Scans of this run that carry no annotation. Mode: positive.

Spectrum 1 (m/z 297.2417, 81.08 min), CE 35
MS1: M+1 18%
279.2130 1.000
261.2122 0.093
239.2152 0.090
197.1227 0.065
255.2411 0.041
237.1905 0.039

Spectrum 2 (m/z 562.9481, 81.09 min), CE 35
545.4940 1.000
520.1339 0.548
544.3824 0.535
398.1560 0.451
554.6318 0.446
509.4499 0.402
512.8583 0.312
487.3278 0.272
293.9266 0.251
527.9139 0.231
373.1727 0.228
527.0667 0.227
510.3178 0.207
499.5298 0.179
538.8243 0.174
498.3337 0.160
531.2896 0.143
485.3004 0.119
256.2114 0.110
339.0048 0.107
367.9064 0.106
400.9841 0.096
460.9351 0.072
538.0284 0.072
431.2520 0.060
371.2907 0.060
355.2195 0.055
308.9252 0.053

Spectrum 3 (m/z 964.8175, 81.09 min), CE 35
726.7106 1.000
868.1030 0.189

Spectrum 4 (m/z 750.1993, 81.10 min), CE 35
735.3203 1.000
515.4965 0.938
351.1503 0.787
745.0645 0.631
579.7809 0.558
484.2101 0.557
252.9761 0.475
732.7975 0.342
703.5969 0.339
704.6804 0.339
746.7259 0.333
254.2234 0.285
696.4609 0.178
731.1805 0.124

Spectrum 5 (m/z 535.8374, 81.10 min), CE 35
517.4247 1.000
521.2137 0.634
518.3043 0.573
375.2189 0.518
495.3788 0.469
499.6873 0.344
519.7950 0.317
506.3536 0.277
193.1519 0.256
457.3077 0.232
448.1047 0.226
467.5229 0.197
436.2996 0.160
246.8038 0.155
366.1881 0.148
241.1550 0.142
281.3195 0.138
479.9949 0.115
514.5425 0.097
428.2870 0.086
458.4545 0.068
489.4771 0.062
289.1030 0.059
422.3853 0.053
381.3607 0.044
415.0298 0.044
405.3121 0.043
304.2003 0.035

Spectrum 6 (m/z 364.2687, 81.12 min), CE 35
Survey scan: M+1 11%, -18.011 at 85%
346.2447 1.000
347.2234 0.213
320.9171 0.192
183.2274 0.143
179.0706 0.119
197.1633 0.112
328.0715 0.112
322.0242 0.105
126.9246 0.091
259.1887 0.091
141.0817 0.088
219.2136 0.078
265.2836 0.073
297.2098 0.073
318.1422 0.069
139.0783 0.068
146.9528 0.066
275.1049 0.065
276.9832 0.064
355.6806 0.064
124.8446 0.063
174.8278 0.062
208.9985 0.060
329.1457 0.059
207.0773 0.058
201.2147 0.057
322.9617 0.056
170.8910 0.047

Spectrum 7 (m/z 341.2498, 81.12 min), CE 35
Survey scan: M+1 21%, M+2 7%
325.3149 1.000
307.3542 0.094

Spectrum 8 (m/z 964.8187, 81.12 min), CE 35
900.2471 1.000
871.5178 0.863
964.8082 0.791
643.7823 0.682
939.0327 0.681
875.9943 0.600
766.9818 0.479

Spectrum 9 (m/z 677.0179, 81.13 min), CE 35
319.2488 1.000
488.8309 0.621
301.2160 0.315
510.4663 0.276
269.1447 0.217
591.4366 0.091
649.9576 0.063

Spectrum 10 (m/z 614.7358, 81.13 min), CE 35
596.4180 1.000
605.1923 0.649
597.3922 0.459
339.7909 0.415
545.6450 0.407
511.4662 0.291
415.0602 0.269
478.7479 0.249
579.1198 0.230
569.2086 0.195
501.4106 0.166
266.9744 0.162
401.3593 0.160
274.1257 0.122
526.0322 0.120
349.0981 0.113
307.1506 0.072
472.1337 0.072
247.0934 0.064
443.2482 0.064
310.2958 0.061
418.7072 0.059
547.1945 0.047
534.4466 0.047
527.4499 0.046

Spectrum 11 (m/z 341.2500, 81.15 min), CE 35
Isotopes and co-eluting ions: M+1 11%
323.3748 1.000
147.0035 0.032

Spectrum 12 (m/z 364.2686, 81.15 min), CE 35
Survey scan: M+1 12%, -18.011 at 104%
346.0049 1.000
328.7804 0.644
346.8810 0.530
237.2328 0.375
354.3479 0.272
319.9283 0.226
169.2038 0.201
248.0262 0.156
121.0251 0.144
142.9810 0.128
301.2244 0.113
294.2055 0.112
174.9773 0.107
152.9987 0.105
135.1718 0.105
307.3414 0.104
295.3496 0.099
115.0828 0.097
326.2929 0.087
116.9268 0.087
336.3720 0.082
239.0317 0.071
343.7576 0.067
187.2043 0.057
139.0467 0.055
271.1039 0.049
165.1670 0.045
313.3131 0.043

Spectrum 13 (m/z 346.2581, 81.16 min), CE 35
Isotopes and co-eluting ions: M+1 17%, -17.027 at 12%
328.1976 1.000
329.0817 0.680
310.9067 0.583
293.2311 0.419
253.0352 0.364
150.9663 0.354
156.8224 0.328
275.2858 0.254
235.2553 0.213
210.7600 0.187
213.2155 0.163
122.1533 0.162
175.2076 0.139
315.2679 0.110
257.1900 0.094
179.1188 0.088
250.8252 0.084
126.9824 0.075
145.1761 0.071
287.2932 0.069
163.1273 0.065
199.1904 0.064
168.8075 0.051
296.7097 0.048
159.0897 0.045
267.3356 0.032
217.1346 0.032

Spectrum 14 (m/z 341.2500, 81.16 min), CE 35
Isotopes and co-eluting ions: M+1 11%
325.2221 1.000
307.1328 0.072

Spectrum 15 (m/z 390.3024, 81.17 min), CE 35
341.3165 1.000
359.2505 0.157

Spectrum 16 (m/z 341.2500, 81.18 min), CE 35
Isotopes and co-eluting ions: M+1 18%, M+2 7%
323.3905 1.000

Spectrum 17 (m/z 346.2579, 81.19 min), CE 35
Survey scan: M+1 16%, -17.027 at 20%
328.2057 1.000
329.0132 0.620
275.2449 0.522
293.1081 0.343
210.9948 0.289
336.7321 0.245
310.0160 0.239
152.9824 0.234
297.1349 0.207
233.1622 0.135
310.9229 0.135
217.0019 0.123
294.2345 0.120
235.2329 0.110
192.9674 0.109
268.3309 0.106
184.9205 0.104
213.1565 0.099
309.0314 0.090
135.0979 0.085
140.9333 0.083
198.8639 0.080
107.0682 0.077
150.9798 0.073
237.0828 0.071
201.2201 0.065
181.0784 0.062
295.1666 0.052

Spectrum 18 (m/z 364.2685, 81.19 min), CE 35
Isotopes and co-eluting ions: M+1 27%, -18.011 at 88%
346.2755 1.000
347.1190 0.416
328.7506 0.410
118.8879 0.320
259.2263 0.302
135.0963 0.214
273.2453 0.204
283.9760 0.197
221.2064 0.181
333.0454 0.177
174.9435 0.175
355.3799 0.159
122.8943 0.146
318.9841 0.146
219.2519 0.141
233.1301 0.122
169.0825 0.102
237.0950 0.091
212.0847 0.091
225.1977 0.088
295.3066 0.084
297.3441 0.083
189.8907 0.081
300.3259 0.078
125.1130 0.078
262.0894 0.072
179.2225 0.069
111.0248 0.067

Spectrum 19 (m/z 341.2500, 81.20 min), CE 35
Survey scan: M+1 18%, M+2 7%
325.2388 1.000
247.1900 0.051
307.3478 0.046

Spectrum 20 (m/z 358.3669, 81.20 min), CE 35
340.3698 1.000
341.3331 0.195

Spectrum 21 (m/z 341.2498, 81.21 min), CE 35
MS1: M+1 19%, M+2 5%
323.3029 1.000
247.1424 0.070

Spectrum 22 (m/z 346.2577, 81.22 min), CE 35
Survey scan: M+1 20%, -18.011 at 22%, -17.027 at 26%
328.2812 1.000
310.3069 0.377
275.3138 0.355
227.0082 0.288
337.3254 0.272
311.0391 0.238
239.0856 0.234
329.2778 0.229
293.2005 0.185
235.0397 0.184
211.1167 0.178
159.0769 0.172
197.0818 0.161
253.1336 0.143
315.0846 0.138
287.2240 0.122
250.9982 0.117
199.2331 0.113
153.0860 0.097
209.0787 0.095
140.9091 0.090
183.0081 0.087
225.1407 0.055
168.9907 0.055
250.1324 0.048
257.2986 0.042
149.0566 0.042
174.8516 0.039

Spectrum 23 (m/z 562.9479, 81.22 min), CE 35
544.4233 1.000
545.2651 0.636
481.1699 0.575
518.9362 0.543
400.8088 0.367
360.2885 0.352
553.7253 0.317
518.2757 0.295
351.2472 0.291
527.0967 0.263
520.2128 0.247
298.7630 0.226
388.8864 0.194
484.0936 0.188
405.4498 0.187
514.2552 0.186
204.0992 0.162
513.3475 0.153
347.1943 0.153
477.3336 0.149
224.9346 0.133
475.0541 0.090
367.3947 0.050
391.1109 0.044
311.9717 0.035

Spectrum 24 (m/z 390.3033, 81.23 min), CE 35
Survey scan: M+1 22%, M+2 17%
341.3282 1.000
359.0974 0.123
355.1985 0.071
372.7144 0.058

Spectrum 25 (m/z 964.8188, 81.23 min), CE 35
951.5427 1.000
949.5659 0.802
761.5361 0.659
896.5502 0.560
900.1470 0.261

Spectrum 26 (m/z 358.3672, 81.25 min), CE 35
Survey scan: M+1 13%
340.3696 1.000

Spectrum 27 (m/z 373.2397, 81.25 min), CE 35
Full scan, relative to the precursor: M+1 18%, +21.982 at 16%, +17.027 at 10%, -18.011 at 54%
355.2839 1.000
279.1527 0.218
281.2816 0.101
264.9925 0.063
337.2889 0.061
184.9166 0.052
326.9608 0.051
172.9229 0.049
263.1195 0.047
344.6740 0.046
203.0183 0.042
211.2240 0.031
299.0957 0.031

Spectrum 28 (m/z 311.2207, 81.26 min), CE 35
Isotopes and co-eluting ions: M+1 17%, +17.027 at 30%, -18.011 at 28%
293.1699 1.000
275.2188 0.136
299.8627 0.085
211.1514 0.085
267.1461 0.047
194.8056 0.045
301.8659 0.044
171.0309 0.040
257.3018 0.038

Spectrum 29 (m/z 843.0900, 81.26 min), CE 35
787.6846 1.000
548.1761 0.991
576.2978 0.958
665.1700 0.816
798.2774 0.712
824.1050 0.538
659.8743 0.434
687.4485 0.415
416.7873 0.241

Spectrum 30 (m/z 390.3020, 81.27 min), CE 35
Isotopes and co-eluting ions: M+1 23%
341.2302 1.000
358.9905 0.114
373.0824 0.053
355.2185 0.041
372.1660 0.034

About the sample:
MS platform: LTQ-FT (Thermo Fisher Scientific)
This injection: blank injection
Study: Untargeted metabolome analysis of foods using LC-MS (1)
